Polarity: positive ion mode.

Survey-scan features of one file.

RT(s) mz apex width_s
939 701.654 4.5e1 8
939 920.717 4.5e1 14
940 582.597 1.3e2 5
940 396.344 1.2e2 20
940 541.553 1.0e2 17
940 436.385 9.1e1 5
940 543.457 9.0e1 4
940 474.408 8.7e1 5
940 553.433 4.8e1 5
940 352.304 4.2e1 9
940 338.346 1.7e2 14
940 603.566 1.2e2 9
940 658.638 9.8e1 12
940 619.597 9.7e1 13
940 460.393 7.6e1 6
940 433.350 7.6e1 4
940 384.354 6.9e1 7
940 663.466 5.3e1 5
940 393.317 5.0e1 5
940 395.346 4.2e1 13
941 599.527 1.2e2 13
941 746.562 7.5e1 7
941 472.486 5.8e1 28
941 611.536 5.4e1 4
941 626.660 4.2e1 5
941 352.309 4.1e1 6
941 584.526 1.7e2 4
941 571.484 1.2e2 5
941 141.965 1.1e2 57
941 453.419 1.0e2 5
941 688.663 8.7e1 3
941 499.403 8.0e1 19
941 434.375 7.8e1 9
941 583.489 6.7e1 5
941 653.664 5.1e1 4
941 286.914 4.8e1 11
941 724.677 4.2e1 4
941 368.320 4.0e1 14
942 531.453 1.6e2 3
942 533.488 1.5e2 4
